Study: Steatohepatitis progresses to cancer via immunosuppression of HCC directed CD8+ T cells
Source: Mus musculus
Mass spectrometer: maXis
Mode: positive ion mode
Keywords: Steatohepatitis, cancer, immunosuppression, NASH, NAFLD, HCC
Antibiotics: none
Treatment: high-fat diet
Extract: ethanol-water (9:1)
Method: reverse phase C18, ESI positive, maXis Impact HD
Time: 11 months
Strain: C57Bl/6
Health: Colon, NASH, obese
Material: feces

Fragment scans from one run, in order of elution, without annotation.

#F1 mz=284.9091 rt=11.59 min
Ion m/z: 279.904; 280.898; 210.883; 111.111; 159.116; 233.895; 237.233; 243.883; 263.902; 227.112; 234.899; 137.135; 223.110; 240.146; 212.864; 152.083; 238.876; 267.286
rel_int: 999; 910; 866; 822; 777; 777; 777; 777; 710; 600; 600; 577; 533; 511; 488; 466; 444; 444

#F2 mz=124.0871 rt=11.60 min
Ion m/z: 124.087; 84.047
rel_int: 999; 30

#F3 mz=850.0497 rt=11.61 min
Ion m/z: 808.001; 850.049; 808.998; 564.960; 207.205; 846.676; 547.415; 329.240; 524.495; 493.860; 830.618; 296.290; 758.101; 134.103; 523.949; 809.998; 565.359; 684.359
rel_int: 999; 254; 209; 180; 132; 114; 111; 108; 102; 96; 96; 93; 93; 90; 87; 84; 81; 81

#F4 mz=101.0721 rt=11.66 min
Ion m/z: 101.072; 98.000; 89.000; 99.008; 97.011; 94.946
rel_int: 999; 96; 56; 53; 45; 39

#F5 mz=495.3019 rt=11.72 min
Ion m/z: 495.297; 493.283; 205.151; 124.021; 387.294; 132.989; 205.041; 364.134; 340.022; 300.287; 162.056; 282.235; 172.029; 277.006; 277.202; 295.144; 322.867; 359.960
rel_int: 999; 69; 67; 60; 53; 50; 50; 48; 46; 45; 43; 41; 38; 38; 38; 38; 38; 38

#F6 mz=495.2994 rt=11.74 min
Ion m/z: 495.299; 284.821; 493.326; 165.082; 168.039; 293.242; 159.084; 475.104; 157.068; 426.921; 473.218; 183.087; 351.189; 360.050; 95.089; 90.981; 326.883; 270.898
rel_int: 999; 179; 179; 149; 149; 144; 134; 134; 124; 124; 124; 119; 119; 119; 114; 109; 109; 104

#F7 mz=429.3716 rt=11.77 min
Ion m/z: 429.370; 173.132; 81.071; 427.323; 427.343; 145.098; 293.214; 187.146; 198.995; 411.367; 277.136; 119.086; 345.232; 123.117; 142.999; 171.117; 175.112; 257.188
rel_int: 999; 111; 79; 60; 57; 54; 54; 52; 52; 52; 50; 47; 47; 45; 45; 45; 45; 44

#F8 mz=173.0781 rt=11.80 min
Ion m/z: 173.078; 142.966; 155.066; 130.064; 90.977; 133.925
rel_int: 999; 130; 118; 95; 69; 42

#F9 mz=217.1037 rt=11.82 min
Ion m/z: 217.104; 80.950; 133.929; 123.091; 154.962; 204.127; 151.942; 161.930; 174.953; 188.078; 155.933
rel_int: 999; 138; 134; 109; 102; 74; 71; 71; 71; 71; 42

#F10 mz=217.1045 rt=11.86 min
Ion m/z: 217.104; 133.932; 80.948; 90.975; 142.078; 188.122; 215.132; 133.971; 176.951; 94.902; 151.940; 153.937
rel_int: 999; 230; 173; 99; 99; 99; 92; 78; 71; 60; 60; 39

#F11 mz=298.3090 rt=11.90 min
Ion m/z: 298.308; 151.153; 251.914; 184.888; 132.101; 274.993; 115.964; 84.084; 281.018; 233.900; 277.073
rel_int: 999; 111; 76; 71; 62; 62; 57; 54; 54; 38; 30

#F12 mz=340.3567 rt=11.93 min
Ion m/z: 340.354; 338.340; 231.802; 161.002; 324.842; 116.107; 317.193; 201.049; 203.015; 257.133; 279.237; 296.199; 282.270; 150.101; 214.053; 275.109; 298.299; 207.015
rel_int: 999; 88; 68; 61; 58; 56; 50; 47; 47; 47; 43; 41; 38; 36; 36; 34; 32; 25

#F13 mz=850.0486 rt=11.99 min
Ion m/z: 808.003; 850.049; 808.998; 341.182; 695.979; 675.961; 812.816; 325.138; 577.408; 148.000; 237.970; 677.529; 848.480; 578.976; 680.508; 682.472; 773.428; 788.364
rel_int: 999; 577; 236; 95; 90; 82; 69; 67; 67; 64; 64; 64; 64; 61; 61; 61; 61; 61

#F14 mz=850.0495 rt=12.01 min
Ion m/z: 808.005; 809.005; 526.502; 675.986; 320.992; 456.702; 805.332; 807.948; 848.260; 264.259; 431.947; 775.637; 139.073; 625.477; 693.984; 328.981; 807.819; 847.590
rel_int: 999; 113; 104; 104; 90; 86; 83; 79; 79; 76; 76; 76; 74; 74; 74; 72; 72; 72

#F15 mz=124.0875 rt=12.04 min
Ion m/z: 124.087; 83.053; 82.064; 115.967
rel_int: 999; 22; 13; 12

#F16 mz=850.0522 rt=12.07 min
Ion m/z: 808.002; 850.044; 810.013; 563.964; 846.577; 675.997; 346.724; 809.006; 544.902; 623.486; 283.278; 241.022; 462.362; 699.146; 300.271; 847.622; 248.914; 543.961
rel_int: 999; 410; 213; 184; 180; 172; 147; 143; 131; 127; 123; 115; 115; 115; 111; 111; 102; 102

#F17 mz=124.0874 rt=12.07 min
Ion m/z: 124.087; 124.038; 123.092; 123.964; 124.018
rel_int: 999; 276; 119; 27; 14

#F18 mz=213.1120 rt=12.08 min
Ion m/z: 213.112; 170.195; 167.082; 193.946
rel_int: 999; 122; 108; 77

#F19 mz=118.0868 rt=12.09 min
Ion m/z: 118.088; 97.011; 76.933
rel_int: 999; 70; 54

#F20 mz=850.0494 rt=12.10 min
Ion m/z: 807.997; 809.004; 850.049; 245.937; 563.963; 695.972; 787.062; 655.982; 86.102; 212.919; 751.039; 246.922; 279.225; 388.328; 457.361; 634.112; 676.003; 847.649
rel_int: 999; 354; 327; 180; 116; 113; 111; 108; 105; 102; 94; 91; 91; 89; 86; 86; 86; 86

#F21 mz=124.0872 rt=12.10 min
Ion m/z: 124.087; 110.060
rel_int: 999; 13

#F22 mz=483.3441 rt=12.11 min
Ion m/z: 483.340; 217.046; 468.314; 172.042; 263.047; 235.058; 480.976; 481.348; 445.365; 170.025; 260.138; 437.342; 244.075; 286.837; 340.314; 218.099; 450.428; 292.072
rel_int: 999; 103; 51; 43; 40; 39; 39; 39; 38; 36; 35; 35; 33; 33; 33; 32; 32; 31

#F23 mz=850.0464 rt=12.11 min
Ion m/z: 807.998; 850.050; 675.978; 809.000; 266.021; 643.417; 454.884; 847.605; 573.411; 371.106; 685.553; 471.957; 583.765; 235.992; 689.436; 136.079; 164.007; 205.116
rel_int: 999; 546; 357; 342; 161; 161; 150; 150; 146; 135; 135; 131; 123; 119; 119; 111; 111; 111

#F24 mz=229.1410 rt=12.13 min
Ion m/z: 229.141; 148.086; 202.955; 130.968; 153.142; 90.979; 141.978; 210.899; 173.068; 119.975
rel_int: 999; 170; 151; 119; 119; 87; 87; 87; 73; 55

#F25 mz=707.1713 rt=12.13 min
Ion m/z: 707.167; 223.061; 355.074; 356.066; 373.093; 372.102; 299.068; 301.061; 300.063; 285.009; 371.097; 447.111; 225.064; 267.997; 359.023; 429.090; 446.122; 357.071
rel_int: 999; 161; 154; 149; 138; 129; 115; 109; 108; 100; 95; 77; 76; 76; 75; 68; 67; 65

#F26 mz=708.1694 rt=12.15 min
Ion m/z: 708.168; 373.094; 356.069; 361.029; 301.052; 299.061; 357.078; 371.102; 372.103; 705.503; 283.052; 374.105; 445.127; 87.044; 431.086; 705.444; 360.026; 300.064
rel_int: 999; 268; 137; 108; 105; 98; 85; 85; 81; 79; 78; 78; 78; 70; 66; 66; 64; 63

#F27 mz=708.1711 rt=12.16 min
Ion m/z: 708.171; 299.063; 301.057; 705.507; 447.124; 615.506; 372.103; 223.060; 579.975; 449.108; 417.045; 373.103; 225.052; 346.965; 227.041; 706.215; 433.079; 430.273
rel_int: 999; 100; 100; 96; 80; 76; 75; 73; 73; 66; 63; 59; 57; 48; 47; 47; 46; 43

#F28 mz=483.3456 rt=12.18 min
Ion m/z: 483.341; 481.250; 442.308; 468.313; 481.428; 373.302; 437.345; 463.208; 205.150; 282.070; 243.233; 298.253; 328.965; 470.291; 481.534; 144.934; 213.003; 440.921
rel_int: 999; 133; 91; 83; 80; 72; 69; 69; 67; 67; 64; 64; 64; 64; 64; 61; 61; 59

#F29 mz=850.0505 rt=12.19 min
Ion m/z: 807.997; 850.041; 675.976; 808.991; 599.481; 233.077; 832.609; 808.079; 809.813; 276.949; 816.057; 401.337; 572.486; 321.257; 806.323; 300.024; 807.851; 310.270
rel_int: 999; 327; 318; 241; 168; 164; 164; 154; 154; 141; 141; 136; 136; 132; 132; 127; 127; 123

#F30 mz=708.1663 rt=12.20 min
Ion m/z: 708.167; 373.093; 374.097; 705.475; 299.059; 706.535; 289.007; 149.045; 431.086; 579.970; 705.229; 706.503; 300.067; 375.094; 243.254; 430.311; 493.327; 361.275
rel_int: 999; 121; 100; 86; 73; 68; 64; 60; 60; 57; 55; 54; 50; 50; 48; 47; 47; 45

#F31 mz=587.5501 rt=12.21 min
Ion m/z: 587.549; 585.490; 584.480; 585.408; 547.019; 584.411; 375.347; 181.157; 563.223; 568.456; 133.084; 160.951; 585.364; 177.164; 199.002; 367.131; 457.324; 537.406
rel_int: 999; 237; 83; 69; 61; 48; 47; 45; 45; 44; 43; 41; 41; 40; 40; 40; 40; 40

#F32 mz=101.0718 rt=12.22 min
Ion m/z: 101.072; 98.009
rel_int: 999; 34

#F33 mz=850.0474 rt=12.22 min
Ion m/z: 807.995; 850.056; 675.982; 809.009; 735.300; 293.318; 320.915; 361.322; 371.104; 699.297; 134.102; 263.948; 846.622; 847.659; 531.999; 373.094; 714.350; 341.024
rel_int: 999; 667; 220; 220; 175; 161; 161; 152; 143; 143; 139; 139; 139; 130; 125; 121; 121; 116

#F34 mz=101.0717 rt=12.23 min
Ion m/z: 101.073; 98.009
rel_int: 999; 61

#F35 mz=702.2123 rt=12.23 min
Ion m/z: 371.102; 355.071; 445.118; 299.064; 356.068; 223.063; 225.043; 429.084; 281.049; 285.014; 372.094; 374.108; 699.518; 373.103; 297.077; 446.120; 393.123; 167.057
rel_int: 999; 542; 509; 499; 320; 314; 197; 185; 175; 175; 175; 160; 150; 139; 133; 114; 104; 98

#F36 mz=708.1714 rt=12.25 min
Ion m/z: 704.519; 706.534; 226.055; 705.518; 361.028; 373.091; 372.095; 225.048; 581.472; 285.005; 704.561; 705.686; 269.991; 599.503; 645.433; 705.416; 430.039; 343.023
rel_int: 999; 964; 911; 876; 841; 824; 789; 753; 736; 701; 701; 666; 648; 613; 613; 596; 578; 561

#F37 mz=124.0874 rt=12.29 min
Ion m/z: 124.087; 96.045
rel_int: 999; 23

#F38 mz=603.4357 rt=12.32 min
Ion m/z: 603.440; 324.204; 601.485; 585.484; 267.134; 600.461; 417.376; 167.141; 587.511; 600.525; 279.228; 477.379; 574.149; 217.196; 184.890; 245.801; 584.468; 175.066
rel_int: 999; 273; 183; 154; 91; 88; 70; 55; 53; 53; 49; 49; 49; 47; 45; 45; 45; 43

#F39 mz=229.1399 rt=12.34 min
Ion m/z: 229.139; 157.127; 163.965; 189.107
rel_int: 999; 96; 67; 55

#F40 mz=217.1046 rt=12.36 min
Ion m/z: 217.103; 80.952; 151.950; 179.108; 192.960
rel_int: 999; 106; 104; 84; 64

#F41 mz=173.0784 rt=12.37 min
Ion m/z: 173.078; 130.062; 125.967; 151.939; 97.102; 139.113; 114.091
rel_int: 999; 193; 87; 71; 68; 68; 57

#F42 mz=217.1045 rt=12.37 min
Ion m/z: 217.103; 176.950; 80.948
rel_int: 999; 117; 57

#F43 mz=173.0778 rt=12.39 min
Ion m/z: 173.078; 130.062; 131.063; 157.089; 100.095; 132.992; 155.110; 132.087
rel_int: 999; 220; 77; 73; 59; 56; 52; 35

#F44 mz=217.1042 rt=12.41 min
Ion m/z: 217.106; 90.974; 203.946; 80.953; 174.817; 174.077; 171.096; 133.928
rel_int: 999; 150; 108; 91; 91; 73; 63; 52

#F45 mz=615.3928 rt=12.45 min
Ion m/z: 615.397; 613.475; 337.159; 612.497; 101.072; 219.201; 218.171; 261.218; 267.149; 612.428; 238.189; 295.193; 337.275; 379.986; 299.205; 498.859; 577.424; 319.310
rel_int: 999; 331; 281; 249; 192; 156; 146; 135; 135; 135; 132; 128; 124; 124; 121; 121; 117; 114

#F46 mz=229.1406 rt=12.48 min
Ion m/z: 229.140; 119.975; 117.959; 129.991; 186.979; 175.066; 184.133; 162.099; 184.890; 130.063; 182.140; 209.103; 151.113; 204.992
rel_int: 999; 106; 57; 54; 52; 50; 41; 38; 38; 36; 36; 29; 21; 21

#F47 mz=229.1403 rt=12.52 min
Ion m/z: 229.142; 148.082; 119.973; 159.042; 149.073; 80.948; 91.980; 86.099; 211.122; 182.894; 188.112
rel_int: 999; 201; 150; 130; 115; 95; 95; 87; 87; 63; 47

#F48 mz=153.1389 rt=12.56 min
Ion m/z: 153.138; 152.119; 152.094
rel_int: 999; 454; 128

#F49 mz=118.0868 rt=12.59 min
Ion m/z: 118.086; 76.935
rel_int: 999; 97

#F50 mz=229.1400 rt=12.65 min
Ion m/z: 229.142; 129.973; 189.111; 184.878; 102.092; 82.946; 171.051; 213.091; 123.043; 181.974; 148.083; 145.956; 182.893; 128.967; 84.072; 175.088; 211.118
rel_int: 999; 67; 67; 62; 60; 56; 56; 56; 54; 54; 52; 47; 47; 43; 41; 39; 39

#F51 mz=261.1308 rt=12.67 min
Ion m/z: 261.133; 251.907; 243.076; 153.093; 239.968; 179.143; 219.119; 233.902; 230.864; 175.044; 218.106; 230.888
rel_int: 999; 245; 123; 118; 91; 86; 82; 82; 77; 73; 73; 59

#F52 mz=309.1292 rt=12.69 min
Ion m/z: 309.132; 243.203; 111.106; 140.978; 266.104; 107.060; 264.884; 135.120; 263.119; 307.158
rel_int: 999; 126; 94; 94; 94; 90; 90; 86; 86; 61

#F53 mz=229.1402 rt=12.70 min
Ion m/z: 229.139; 163.965; 186.980; 119.976; 189.102; 131.061; 182.895; 145.956; 184.896; 205.992; 142.990
rel_int: 999; 75; 64; 61; 61; 55; 55; 50; 50; 47; 42

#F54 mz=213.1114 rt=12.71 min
Ion m/z: 213.111; 159.052; 154.088; 170.197; 189.071; 153.047; 175.099
rel_int: 999; 99; 88; 84; 84; 73; 66

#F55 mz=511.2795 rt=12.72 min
Ion m/z: 142.937; 511.281; 509.398; 80.950; 471.330; 470.845; 81.070; 171.015; 249.212; 344.138; 296.327; 144.933; 344.263; 411.184; 437.425; 191.104; 349.948; 295.119
rel_int: 999; 425; 316; 130; 115; 112; 84; 84; 84; 84; 81; 78; 74; 74; 74; 68; 65; 62

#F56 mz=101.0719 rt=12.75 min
Ion m/z: 101.071; 77.720
rel_int: 999; 45

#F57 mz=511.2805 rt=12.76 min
Ion m/z: 142.939; 351.332; 142.972; 341.316; 123.116; 97.102; 475.376; 437.391; 474.339; 84.091; 187.000; 325.210; 165.128; 419.410; 509.391; 160.949; 235.093; 343.875
rel_int: 999; 69; 62; 58; 46; 45; 45; 43; 43; 40; 40; 40; 38; 38; 38; 37; 37; 37

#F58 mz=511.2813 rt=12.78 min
Ion m/z: 142.939; 511.278; 144.931; 509.596; 202.010; 324.894; 342.977; 375.138; 478.436; 377.267; 507.977; 252.235; 300.270; 509.208; 354.304; 508.341; 184.888; 316.194
rel_int: 999; 176; 114; 56; 48; 48; 48; 46; 46; 42; 42; 40; 37; 35; 33; 33; 32; 32

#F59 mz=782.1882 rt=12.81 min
Ion m/z: 782.189; 299.060; 357.062; 373.099; 355.068; 372.101; 431.090; 778.494; 356.077; 300.060; 224.062; 270.969; 448.120; 301.058; 229.008; 693.971; 375.100; 223.057
rel_int: 999; 410; 224; 179; 165; 133; 127; 122; 116; 106; 101; 99; 97; 93; 91; 91; 87; 85

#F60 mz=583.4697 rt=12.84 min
Ion m/z: 583.469; 580.532; 562.512; 581.427; 275.162; 581.460; 282.280; 264.266; 141.166; 164.916; 277.179; 470.986; 263.239; 142.928; 581.372; 581.541; 563.524; 581.314
rel_int: 999; 377; 256; 233; 217; 178; 160; 126; 101; 101; 98; 96; 94; 89; 89; 82; 78; 75
